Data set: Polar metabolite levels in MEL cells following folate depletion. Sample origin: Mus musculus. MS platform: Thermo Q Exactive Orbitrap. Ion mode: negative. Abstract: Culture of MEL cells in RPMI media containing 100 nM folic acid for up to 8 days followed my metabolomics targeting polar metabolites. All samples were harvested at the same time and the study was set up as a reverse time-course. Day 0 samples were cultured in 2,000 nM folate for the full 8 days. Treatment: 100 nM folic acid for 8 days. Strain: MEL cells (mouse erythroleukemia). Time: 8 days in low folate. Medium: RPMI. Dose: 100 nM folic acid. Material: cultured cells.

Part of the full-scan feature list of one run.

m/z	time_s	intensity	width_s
126.020	471	4.9e4	25
323.063	471	4.5e4	21
267.234	471	4.5e4	23
503.197	471	3.4e4	37
105.936	473	1.2e5	53
336.328	473	1.1e5	74
191.030	473	1.0e5	12
412.111	473	6.4e4	34
293.035	473	5.2e4	34
167.058	473	4.8e4	41
88.012	473	4.6e4	35
188.940	473	4.5e4	32
140.979	473	4.0e4	30
353.038	473	3.7e4	12
270.947	473	3.5e4	16
168.955	473	3.5e4	18
113.000	473	3.5e4	14
222.099	473	3.5e4	12
235.122	473	3.3e4	18
214.833	473	3.2e4	12
325.042	473	2.8e4	9
95.980	476	4.3e5	83
76.970	476	3.9e5	80
381.544	476	1.0e5	16
344.037	476	8.7e4	16
172.971	476	7.8e4	74
207.015	476	5.1e4	37
414.542	476	4.5e4	14
250.948	476	4.5e4	9
151.997	476	4.3e4	32
234.697	476	3.9e4	12
205.160	476	3.9e4	35
141.020	476	3.4e4	23
197.959	476	3.3e4	23
174.955	476	2.4e4	9
425.059	478	4.6e5	16
170.997	478	1.3e5	51
127.040	478	1.2e5	18
259.005	478	8.8e4	12
145.051	478	8.3e4	32
443.070	478	5.9e4	9
135.046	478	4.9e4	41
215.020	478	4.0e4	14
171.030	478	3.7e4	16
282.253	478	3.3e4	18
154.015	478	3.3e4	12
354.961	478	2.9e4	12
89.794	478	2.5e4	9
175.073	478	2.4e4	9
90.972	480	3.3e5	76
248.701	480	1.5e5	14
212.018	480	1.1e5	76
433.045	480	6.8e4	12
134.047	480	5.5e4	28
189.041	480	5.3e4	21
86.025	480	3.9e4	16
256.020	480	3.9e4	21
337.005	480	3.4e4	12
129.070	480	2.6e4	9
133.087	480	2.5e4	21
213.016	480	2.5e4	9
383.116	482	1.7e5	16
264.055	482	1.7e5	18
262.094	482	1.2e5	14
423.042	482	8.6e4	28
364.120	482	6.4e4	14
107.934	482	6.0e4	64
216.033	482	5.2e4	53
72.970	482	5.1e4	69
109.041	482	4.5e4	14
125.036	482	3.3e4	16
118.051	482	3.1e4	18
237.009	482	3.0e4	16
229.001	482	2.5e4	16
321.047	485	3.8e5	69
130.051	485	1.3e5	25
250.094	485	1.2e5	14
100.041	485	6.7e4	30
91.022	485	6.6e4	71
399.101	485	6.4e4	28
215.013	485	5.4e4	32
257.968	485	4.4e4	53
340.205	485	4.4e4	21
152.981	487	2.9e5	57
191.029	487	9.6e4	9
120.973	487	5.3e4	23
100.988	487	4.5e4	21
221.155	487	4.2e4	9
140.072	487	3.9e4	21
137.105	487	3.8e4	28
386.036	487	3.3e4	23
187.062	487	3.2e4	16
269.213	487	2.9e4	18
171.078	489	1.3e5	12
161.046	489	9.3e4	76
211.098	489	5.6e4	12
167.058	489	5.4e4	21
321.014	489	4.4e4	9
253.032	489	4.0e4	18
123.057	489	3.7e4	9
228.010	489	3.7e4	9
351.022	489	3.4e4	16
325.167	489	3.1e4	12
235.027	489	2.6e4	12
114.937	492	1.5e5	87
173.082	492	1.0e5	18
402.062	492	9.7e4	74
143.035	492	6.9e4	16
389.054	492	5.9e4	25
419.070	492	5.7e4	28
131.018	492	4.5e4	30
309.035	492	4.0e4	9
243.028	492	3.8e4	14
223.047	492	3.6e4	9
163.113	492	3.2e4	19
237.077	492	3.0e4	12
218.031	494	5.1e5	64
152.981	494	2.8e5	16
164.039	494	2.3e5	12
382.036	494	1.4e5	64
170.994	494	1.4e5	30
382.064	494	1.3e5	64
170.053	494	8.9e4	14
128.983	494	8.7e4	14
243.063	494	8.4e4	16
363.022	494	7.7e4	28
121.041	494	4.3e4	23
155.072	494	4.2e4	30
242.115	494	4.0e4	12
312.009	494	3.8e4	25
127.077	494	3.7e4	12
96.978	496	3.1e5	14
215.013	496	8.7e4	18
232.925	496	8.4e4	69
369.009	496	7.4e4	12
258.922	496	7.0e4	51
250.987	496	5.1e4	21
166.958	496	4.2e4	16
168.955	496	3.6e4	9
113.000	496	3.4e4	9
277.105	499	3.3e5	14
72.993	499	2.8e5	12
80.965	499	8.4e4	74
164.981	499	7.0e4	21
173.002	499	6.5e4	9
94.978	499	5.6e4	14
113.036	499	4.8e4	21
174.955	499	4.0e4	14
410.060	499	3.6e4	18
305.046	501	3.3e5	28
172.002	501	3.0e5	25
144.976	501	2.5e5	76
128.983	501	2.2e5	16
257.042	501	2.0e5	14
195.051	501	1.8e5	18
245.115	501	1.0e5	21
325.042	501	9.9e4	23
204.015	501	9.0e4	21
258.026	501	8.3e4	12
156.944	501	8.2e4	62
207.015	501	7.1e4	14
244.999	501	6.5e4	12
154.948	501	6.0e4	35
407.064	501	5.5e4	9
197.023	501	5.3e4	9
135.045	501	4.3e4	9
396.043	501	4.2e4	16
154.015	501	4.1e4	18
211.098	501	3.7e4	12
103.004	503	4.1e5	39
409.045	503	4.1e5	101
116.983	503	3.8e5	21
133.015	503	3.5e5	28
363.039	503	2.8e5	16
401.014	503	2.4e5	12
379.017	503	2.0e5	42
437.072	503	1.8e5	12
232.984	503	1.8e5	9
267.026	503	1.8e5	9
205.000	503	1.6e5	23
406.045	503	1.3e5	53
94.993	503	1.1e5	78
187.023	503	9.1e4	9
134.048	503	7.9e4	23
664.122	503	7.3e4	12
362.043	503	6.9e4	14
353.038	503	6.6e4	21
221.155	503	4.9e4	14
138.942	503	4.7e4	62
78.959	503	3.7e4	9
157.012	506	2.4e5	9
339.075	506	2.2e5	9
337.059	506	1.9e5	9
125.901	506	1.4e5	14
181.072	506	1.3e5	14
383.066	506	1.3e5	12
269.015	506	1.3e5	9
317.033	506	1.1e5	14
399.043	506	1.0e5	18
178.073	506	8.4e4	12
381.050	506	8.3e4	14
382.081	506	6.9e4	9
127.975	506	6.1e4	16
284.268	506	4.3e4	28
112.936	506	3.8e4	18
128.981	506	3.4e4	9
308.068	508	4.5e5	9
572.083	508	4.3e5	18
96.978	508	2.9e5	11
352.071	508	2.2e5	14
350.055	508	1.7e5	16
285.537	508	1.6e5	14
352.058	508	1.6e5	14
164.029	508	1.4e5	16
306.053	508	1.4e5	12
238.008	508	8.4e4	12
351.075	508	6.2e4	9
93.035	508	4.1e4	9
192.989	510	2.4e5	9
162.024	510	9.2e4	9
135.072	510	6.4e4	9
199.002	513	3.8e5	14
309.047	513	2.9e5	9
334.060	513	2.4e5	18
74.962	513	1.4e5	14
156.968	513	1.3e5	14
136.041	513	7.7e4	16
134.895	515	4.8e5	30
200.021	515	4.4e5	32
444.083	515	2.0e5	16
288.032	515	1.9e5	14
136.892	515	1.8e5	9
169.835	515	1.5e5	11
166.976	515	1.4e5	11
108.938	515	1.3e5	11
230.004	515	9.6e4	9
84.009	517	4.9e5	91
330.920	517	4.6e5	14
242.008	517	4.0e5	18
320.093	517	4.0e5	11
226.907	517	3.5e5	20
239.004	517	2.9e5	21
162.840	517	2.8e5	30
332.917	517	2.7e5	11
263.089	517	2.5e5	14
150.887	517	1.9e5	14
129.056	517	1.8e5	14
348.089	517	1.6e5	11
113.991	517	1.4e5	14
329.924	517	1.4e5	9
252.942	519	2.8e5	9
168.837	519	2.5e5	14
293.998	519	2.0e5	11
392.037	519	1.8e5	14
126.904	519	1.8e5	18
372.972	519	1.7e5	9
172.831	519	1.6e5	14
99.970	519	1.5e5	9
128.901	519	1.4e5	20
162.041	519	1.3e5	9
390.983	519	1.2e5	9
210.843	519	9.9e4	9
247.005	522	4.5e5	23
144.870	522	3.8e5	16
108.902	522	3.4e5	16
170.834	522	3.1e5	16
274.178	522	2.9e5	14
198.955	522	2.5e5	16
313.005	522	2.5e5	16
118.015	522	2.5e5	48
142.051	522	2.2e5	27
152.884	522	2.1e5	14
130.890	522	1.7e5	11
208.047	522	1.5e5	27
214.013	522	1.1e5	14
72.943	524	5.1e5	14
229.003	524	5.0e5	21
246.058	524	5.0e5	18
182.989	524	4.4e5	18
136.864	524	2.9e5	41
286.913	524	2.7e5	9
116.036	524	2.7e5	36
321.005	524	2.3e5	9
110.899	524	2.1e5	18
248.055	524	1.9e5	18
254.939	524	1.4e5	9
113.000	524	1.3e5	9
172.958	524	1.2e5	9
236.078	524	1.1e5	11
154.999	524	1.1e5	16
196.986	526	5.1e5	16
146.867	526	4.4e5	16
283.031	526	4.0e5	14
130.958	526	3.8e5	18
70.946	526	3.3e5	14
207.015	526	3.3e5	18
188.021	526	3.1e5	20
96.922	526	2.5e5	18
158.083	526	1.8e5	20
74.940	526	1.7e5	14
127.999	528	3.9e5	25
323.080	528	3.9e5	18
253.057	528	3.3e5	11
160.842	528	3.1e5	23
210.034	528	2.9e5	18
154.028	528	2.8e5	9
124.988	528	2.8e5	20
168.013	528	2.6e5	16
82.954	528	2.5e5	14
134.046	528	2.4e5	14
208.002	528	2.3e5	9
158.994	528	2.2e5	23
274.982	528	2.1e5	11
172.026	528	2.0e5	20
347.077	528	1.7e5	7
145.074	528	1.5e5	9
166.015	528	1.5e5	20
144.067	528	1.2e5	27
229.110	528	1.2e5	9
228.878	528	1.2e5	14
439.150	531	5.2e5	16
352.029	531	4.5e5	9
166.028	531	3.9e5	14
136.892	531	1.6e5	14
607.136	531	1.6e5	11
199.806	533	3.9e5	11
122.025	533	1.3e5	18
346.091	533	1.3e5	14
74.962	533	1.2e5	9
310.079	533	6.9e4	9
766.115	535	4.3e5	18
75.009	535	3.5e5	57
228.966	535	3.3e5	9
78.959	535	2.6e5	7
155.066	535	2.6e5	18
283.265	535	2.1e5	25
484.101	535	1.9e5	11
74.025	535	1.7e5	14
806.284	535	1.7e5	11
213.017	535	1.6e5	14
171.067	535	1.2e5	25
188.010	535	1.2e5	16
318.072	535	1.0e5	9
508.081	535	3.4e4	7
448.124	537	5.3e5	16
447.140	537	3.7e5	11
125.001	537	3.6e5	11
513.200	537	3.6e5	8
110.025	537	3.5e5	34
152.996	537	3.4e5	27
130.088	537	3.1e5	25
241.073	537	3.0e5	14
411.167	537	2.8e5	11
466.135	537	2.4e5	14
181.028	537	2.4e5	11
230.020	537	2.2e5	14
420.178	537	2.2e5	9
442.127	537	2.2e5	9
292.032	537	2.1e5	18
302.102	537	2.1e5	11
129.056	537	2.1e5	25
281.250	537	1.9e5	32
468.106	537	1.5e5	7
575.202	537	1.4e5	9
219.005	537	1.4e5	11
352.085	537	1.3e5	7
346.128	537	1.3e5	14
219.176	537	1.1e5	23
511.103	537	1.1e5	9
254.981	537	1.1e5	9
418.150	537	8.7e4	9
402.080	537	6.9e4	9
208.963	537	6.8e4	9
387.155	540	4.3e5	9
386.124	540	3.2e5	14
300.086	540	1.3e5	11
207.005	540	1.2e5	11
331.073	540	1.1e5	14
340.079	540	1.1e5	11
282.093	540	9.1e4	11
159.067	540	8.9e4	11
422.145	540	8.0e4	9
226.965	540	7.7e4	9
187.062	540	7.5e4	14
171.103	540	7.1e4	11
317.113	540	6.4e4	9
353.091	542	5.1e5	14
254.016	542	5.1e5	20
76.970	542	3.9e5	32
357.069	542	3.0e5	14
396.097	542	2.7e5	29
352.095	542	1.5e5	11
170.044	542	1.4e5	11
236.005	542	9.1e4	20
353.037	542	8.6e4	14
187.098	542	6.7e4	14
395.101	542	6.2e4	11
129.092	542	5.6e4	11
199.013	542	5.4e4	11
134.047	542	5.1e4	11
